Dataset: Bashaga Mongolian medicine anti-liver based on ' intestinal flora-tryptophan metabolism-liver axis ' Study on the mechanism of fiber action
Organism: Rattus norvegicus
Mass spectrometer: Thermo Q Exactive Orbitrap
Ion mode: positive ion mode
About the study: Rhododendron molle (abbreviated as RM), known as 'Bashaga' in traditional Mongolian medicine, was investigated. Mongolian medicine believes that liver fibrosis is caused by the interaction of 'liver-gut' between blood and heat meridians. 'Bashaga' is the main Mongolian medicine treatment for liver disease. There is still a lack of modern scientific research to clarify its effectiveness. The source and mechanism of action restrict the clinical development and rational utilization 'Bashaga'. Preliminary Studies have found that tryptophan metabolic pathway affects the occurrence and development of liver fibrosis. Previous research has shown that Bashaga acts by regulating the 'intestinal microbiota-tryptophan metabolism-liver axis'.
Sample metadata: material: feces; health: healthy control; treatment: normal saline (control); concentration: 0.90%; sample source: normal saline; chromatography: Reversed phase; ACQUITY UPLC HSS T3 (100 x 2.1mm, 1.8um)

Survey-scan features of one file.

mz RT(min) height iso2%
343.2634 4.31 2.6e5 -
107.0496 4.31 2.5e5 -
445.2570 4.31 2.3e5 -
338.2410 4.31 2.1e5 -
155.1069 4.31 2.0e5 -
515.2994 4.31 2.0e5 -
174.9537 4.31 1.7e5 -
379.2112 4.31 1.7e5 -
167.9988 4.31 1.5e5 -
429.1184 4.35 1.9e6 -
437.3020 4.35 1.5e6 -
443.3162 4.35 1.4e6 -
489.3212 4.35 1.2e6 -
469.1112 4.35 1.2e6 -
431.3160 4.35 1.1e6 -
471.3109 4.35 9.7e5 -
260.2587 4.35 8.0e5 -
257.2266 4.35 6.6e5 -
513.1374 4.35 3.3e5 -
149.0600 4.35 2.1e5 -
179.1434 4.35 1.7e5 -
345.2063 4.35 1.5e5 -
230.2481 4.38 1.5e6 -
427.2671 4.38 1.0e6 -
209.0811 4.38 1.0e6 -
425.3052 4.38 7.2e5 -
459.3110 4.38 5.6e5 -
442.2804 4.38 5.3e5 -
427.3553 4.38 3.3e5 -
503.3365 4.38 3.0e5 -
489.3579 4.38 2.6e5 -
321.2064 4.38 1.5e5 -
505.3523 4.38 1.5e5 -
105.0704 4.38 1.4e5 -
595.3490 4.42 1.7e6 -
151.0756 4.42 1.6e6 -
457.3318 4.42 1.5e6 -
439.3207 4.42 1.5e6 -
455.2776 4.42 1.2e6 -
411.3261 4.42 1.0e6 -
247.1332 4.42 9.5e5 -
943.5264 4.42 9.3e5 -
461.3266 4.42 5.9e5 -
403.2844 4.42 4.5e5 -
265.1438 4.42 4.0e5 -
393.3153 4.42 2.9e5 -
111.5413 4.42 2.4e5 -
123.0809 4.42 1.8e5 -
441.3369 4.45 1.2e6 -
253.2164 4.45 6.9e5 -
371.1062 4.45 6.6e5 -
243.1382 4.45 5.3e5 -
470.2391 4.45 4.6e5 -
235.2058 4.45 4.2e5 -
136.0218 4.45 3.9e5 -
478.3384 4.45 2.1e5 -
114.0918 4.49 1.9e6 -
326.1051 4.49 1.9e6 -
355.2955 4.49 1.4e6 -
227.1643 4.49 1.1e6 -
363.1238 4.49 9.0e5 -
303.1706 4.49 8.8e5 -
411.3587 4.49 7.0e5 -
341.1419 4.49 5.1e5 -
307.2634 4.49 4.8e5 -
490.2916 4.49 4.6e5 -
261.2216 4.49 4.4e5 -
213.1487 4.49 4.3e5 -
387.1832 4.49 3.3e5 -
469.3317 4.49 3.1e5 -
377.2322 4.49 2.8e5 -
107.0861 4.49 2.0e5 -
243.2111 4.49 1.9e5 -
206.6223 4.49 1.7e5 -
633.2921 4.49 1.6e5 -
371.2206 4.49 1.6e5 -
122.0604 4.49 1.6e5 -
347.2584 4.53 1.9e6 -
259.0968 4.53 1.5e6 -
333.2638 4.53 1.4e6 -
373.3062 4.53 9.7e5 -
255.2110 4.53 7.6e5 -
325.2739 4.53 6.4e5 -
323.1838 4.53 6.1e5 -
596.3528 4.53 5.9e5 -
383.2771 4.53 5.6e5 -
231.1593 4.53 5.6e5 -
458.3352 4.53 5.4e5 -
459.3477 4.53 5.3e5 -
425.2752 4.53 5.2e5 -
272.2586 4.53 4.8e5 -
311.2369 4.53 4.6e5 -
328.1424 4.53 3.7e5 -
447.2572 4.53 3.6e5 -
343.2845 4.53 3.6e5 -
293.2842 4.53 3.2e5 -
311.2945 4.53 2.9e5 -
283.1906 4.53 2.7e5 -
415.2847 4.53 2.0e5 -
465.3220 4.53 1.9e5 -
112.5201 4.53 1.8e5 -
447.3472 4.53 1.4e5 -
209.1175 4.53 1.1e5 -
273.2216 4.53 1.0e5 -
271.1154 4.56 1.4e6 -
258.2431 4.56 6.7e5 -
480.3154 4.56 6.5e5 -
266.1600 4.56 6.1e5 -
354.2124 4.56 4.8e5 -
394.2264 4.56 2.6e5 -
354.2498 4.56 2.4e5 -
289.2528 4.56 2.4e5 -
313.2164 4.56 2.2e5 -
313.2738 4.56 1.9e5 -
245.1537 4.56 1.8e5 -
323.2219 4.56 1.2e5 -
391.2846 4.60 1.3e6 11
363.2168 4.60 5.2e5 -
427.3212 4.63 1.4e6 -
275.2008 4.63 1.4e6 -
409.3105 4.63 4.5e5 -
441.3729 4.63 3.5e5 -
183.9890 4.63 1.0e5 -
417.3002 4.63 1.0e5 -
163.0392 4.67 4.6e5 -
630.3333 4.67 3.5e5 -
635.2872 4.67 2.5e5 -
446.3106 4.67 2.3e5 -
339.2169 4.67 1.8e5 -
533.3813 4.67 1.7e5 -
257.1901 4.67 1.6e5 -
116.0711 4.67 1.2e5 -
161.0963 4.67 9.8e4 -
314.3056 4.71 5.4e5 -
383.3272 4.71 4.4e5 -
460.3277 4.71 3.1e5 -
351.2534 4.71 2.1e5 -
115.0952 4.71 1.5e5 -
433.2956 4.71 1.4e5 -
399.2900 4.71 1.2e5 -
123.1002 4.71 8.2e4 -
363.2533 4.74 1.2e6 -
456.2810 4.74 1.2e6 -
288.2900 4.74 1.0e6 -
251.1645 4.74 6.8e5 -
385.3429 4.74 6.8e5 -
345.2429 4.74 6.5e5 -
464.2838 4.74 6.0e5 -
269.2114 4.74 5.5e5 -
251.2008 4.74 4.5e5 -
439.2544 4.74 3.6e5 -
461.2364 4.74 3.4e5 -
199.9757 4.74 2.9e5 -
427.2463 4.74 2.3e5 -
544.3693 4.74 2.3e5 -
167.9823 4.74 2.0e5 -
201.2350 4.74 1.3e5 -
251.1283 4.74 1.1e5 -
123.0808 4.74 1.0e5 -
387.2534 4.78 1.7e6 -
354.1915 4.78 1.2e6 -
378.3119 4.78 1.2e6 -
165.0914 4.78 1.1e6 -
315.1207 4.78 9.1e5 -
130.0655 4.78 3.4e5 -
500.3223 4.78 2.4e5 -
299.2372 4.78 2.4e5 -
144.1385 4.78 1.8e5 -
269.1749 4.78 1.4e5 -
343.2272 4.78 1.4e5 -
159.9694 4.78 1.3e5 -
130.1543 4.78 1.3e5 -
123.0444 4.78 1.3e5 -
486.3295 4.78 1.2e5 -
305.1859 4.78 1.2e5 -
430.3040 4.78 1.2e5 -
137.9877 4.78 1.1e5 -
327.2169 4.78 1.1e5 -
526.2867 4.78 1.1e5 -
491.3364 4.78 9.9e4 -
136.0620 4.78 9.8e4 -
405.2639 4.82 1.3e6 -
323.2584 4.82 6.9e5 -
261.1488 4.82 6.5e5 -
359.1890 4.82 3.0e5 -
481.3563 4.82 1.4e5 -
163.0757 4.82 1.3e5 -
359.2586 4.82 1.2e5 -
482.3308 4.85 1.3e6 -
316.2850 4.85 8.5e5 -
255.1341 4.85 7.7e5 -
174.1492 4.85 8.7e4 -
480.3151 4.89 1.1e6 -
445.3054 4.89 9.7e5 -
423.2745 4.89 6.7e5 -
421.3102 4.89 4.5e5 -
381.2618 4.89 4.1e5 -
382.3318 4.89 4.0e5 -
382.2225 4.89 3.5e5 -
439.3211 4.93 1.8e6 -
313.2375 4.93 1.5e6 -
309.2790 4.93 9.2e5 -
413.3741 4.93 9.1e5 -
150.0269 4.93 6.0e5 -
223.0968 4.93 3.0e5 -
121.0288 4.93 2.1e5 -
291.2683 4.93 2.0e5 -
341.2688 4.93 1.9e5 -
231.1384 4.93 1.4e5 -
318.6882 4.93 1.3e5 -
102.5329 4.93 8.5e4 -
295.2271 4.96 1.8e6 -
228.1961 4.96 1.7e6 -
425.3417 4.96 1.3e6 -
475.3424 4.96 9.7e5 -
250.1779 4.96 5.3e5 -
193.1591 4.96 4.1e5 -
232.1334 4.96 2.7e5 -
367.2823 4.96 2.3e5 -
211.1696 4.96 2.1e5 -
433.3316 5.00 9.2e5 -
471.3473 5.00 6.6e5 -
385.2376 5.00 4.8e5 -
453.3369 5.00 4.6e5 -
483.3160 5.00 4.0e5 -
493.2932 5.00 3.7e5 -
505.2985 5.00 2.7e5 -
515.3353 5.00 2.1e5 -
600.2867 5.00 1.8e5 -
257.1750 5.00 1.2e5 -
367.2274 5.00 1.2e5 -
337.2524 5.00 1.2e5 -
229.1437 5.00 9.1e4 -
363.3008 5.04 1.7e6 -
381.3116 5.04 6.9e5 -
688.3750 5.04 3.8e5 -
130.1644 5.04 1.4e5 -
412.2544 5.07 1.9e6 -
277.2165 5.07 1.6e6 -
693.3305 5.07 3.9e5 -
310.2743 5.11 1.5e6 -
443.3524 5.11 1.3e6 -
412.2333 5.11 1.1e6 -
277.1801 5.11 1.0e6 -
272.2587 5.11 8.2e5 -
404.3275 5.11 7.2e5 -
292.2637 5.11 6.3e5 -
195.1019 5.11 3.7e5 -
307.1754 5.11 3.5e5 -
412.2911 5.11 3.2e5 -
327.2898 5.11 3.2e5 -
296.1446 5.11 1.4e5 -
186.9566 5.11 1.2e5 -
545.3235 5.11 1.1e5 -
223.1331 5.14 1.5e6 -
407.2796 5.14 9.7e5 -
329.1574 5.14 7.1e5 -
499.3039 5.14 4.7e5 -
531.3663 5.14 3.1e5 -
429.2619 5.14 2.9e5 -
461.3631 5.14 2.6e5 -
451.3193 5.14 2.5e5 -
428.3245 5.14 1.7e5 -
460.3140 5.14 1.7e5 -
513.3908 5.14 1.5e5 -
399.2896 5.14 1.3e5 -
448.3899 5.14 1.3e5 -
527.3362 5.14 1.2e5 -
448.3141 5.14 1.2e5 -
472.3139 5.14 1.2e5 -
114.0170 5.14 1.0e5 -
102.1283 5.14 9.6e4 -
423.3626 5.18 9.5e5 -
459.2839 5.18 9.0e5 -
437.3022 5.18 7.9e5 -
598.3373 5.18 5.8e5 -
393.1700 5.18 5.2e5 -
419.2909 5.18 4.4e5 -
394.2956 5.18 4.0e5 -
200.2279 5.18 4.0e5 -
473.3630 5.18 3.6e5 -
351.2532 5.18 2.4e5 -
456.3558 5.18 1.8e5 -
602.4112 5.18 1.7e5 -
271.2058 5.18 1.5e5 -
228.2326 5.18 1.4e5 -
514.3227 5.22 1.6e6 -
412.2462 5.22 7.1e5 -
482.3304 5.22 4.9e5 -
519.2779 5.22 4.4e5 -
529.3507 5.22 2.8e5 -
473.2897 5.22 2.8e5 -
533.3460 5.22 2.7e5 -
307.2271 5.22 1.6e5 -
138.0552 5.22 1.5e5 -
419.3287 5.22 1.5e5 -
174.9571 5.22 9.4e4 -
329.2685 5.25 7.0e5 -
369.2618 5.25 5.6e5 -
327.2687 5.25 4.0e5 -
467.2777 5.25 3.6e5 -
189.1275 5.25 3.4e5 -
499.3403 5.25 3.3e5 -
417.3364 5.25 2.8e5 -
287.2008 5.25 2.6e5 -
154.0052 5.25 2.5e5 -
504.3121 5.25 2.5e5 -
385.2742 5.25 2.5e5 -
570.3122 5.25 2.4e5 -
112.5201 5.25 2.2e5 -
257.1902 5.25 1.8e5 -
213.9831 5.25 1.8e5 -
255.2109 5.25 1.7e5 -
421.2574 5.25 1.7e5 -
208.0608 5.25 1.6e5 -
321.2579 5.29 1.7e6 -
135.1171 5.29 1.7e6 -
413.2667 5.29 1.6e6 -
243.2110 5.29 1.6e6 -
247.1695 5.29 1.4e6 -
189.1640 5.29 1.4e6 -
207.1382 5.29 1.2e6 -
118.0655 5.29 1.2e6 -
167.0131 5.29 1.2e6 -
133.1015 5.29 1.1e6 -
426.2333 5.29 1.1e6 -
475.3408 5.29 1.0e6 -
181.1225 5.29 9.9e5 -
289.2165 5.29 9.8e5 -
149.1327 5.29 9.7e5 -
147.1170 5.29 9.0e5 -
215.1797 5.29 8.8e5 -
229.1953 5.29 8.6e5 -
125.9866 5.29 8.5e5 -
203.1797 5.29 8.2e5 -
203.1433 5.29 7.9e5 -
488.2457 5.29 7.7e5 -
195.1383 5.29 7.2e5 -
261.1852 5.29 6.9e5 -
121.1016 5.29 6.8e5 -
119.0860 5.29 6.7e5 -
487.2381 5.29 6.6e5 -
233.1538 5.29 6.3e5 -
487.3046 5.29 6.1e5 -
257.2266 5.29 6.1e5 -
455.3524 5.29 5.7e5 -
201.1640 5.29 5.7e5 -
163.1483 5.29 5.6e5 -
159.1170 5.29 5.2e5 -
319.1902 5.29 5.2e5 -
490.2466 5.29 5.1e5 -
445.2951 5.29 4.5e5 -
301.2160 5.29 4.3e5 -
193.1226 5.29 4.3e5 -
145.1014 5.29 4.1e5 -
485.2887 5.29 4.0e5 -
249.1851 5.29 4.0e5 -
217.1954 5.29 3.6e5 -
501.3204 5.29 3.6e5 -
437.3416 5.29 3.5e5 -
427.2846 5.29 3.4e5 -
185.1327 5.29 3.3e5 -
105.0704 5.29 3.2e5 -
107.0861 5.29 3.1e5 -
163.1120 5.29 3.0e5 -
517.3511 5.29 3.0e5 -
167.1069 5.29 2.9e5 -
209.0600 5.29 2.9e5 -
315.2323 5.29 2.8e5 -
151.0355 5.29 2.7e5 -
497.3246 5.29 2.7e5 -
482.3481 5.29 2.3e5 -
229.1589 5.29 2.2e5 -
291.2322 5.29 2.2e5 -
407.2411 5.29 2.1e5 -
531.3303 5.29 1.9e5 -
270.2793 5.29 1.9e5 -
236.1729 5.29 1.8e5 -
519.3662 5.29 1.8e5 -
489.2828 5.29 1.8e5 -
259.2060 5.29 1.6e5 -
327.2173 5.29 1.4e5 -
589.2831 5.29 9.4e4 -
158.1542 5.32 1.9e6 -
281.2478 5.32 1.8e6 -
223.1694 5.32 8.3e5 -
263.2371 5.32 8.1e5 -
299.2583 5.32 7.4e5 -
875.4759 5.32 7.2e5 -
399.3262 5.32 5.1e5 -
187.1484 5.32 4.9e5 -
593.3326 5.32 4.2e5 -
137.0599 5.32 3.6e5 -
584.3280 5.32 3.3e5 -
205.1590 5.32 3.2e5 -
464.3588 5.32 3.0e5 -
198.0917 5.32 2.7e5 -
400.3292 5.32 2.6e5 -
352.1761 5.32 2.5e5 -
679.4389 5.32 2.5e5 -
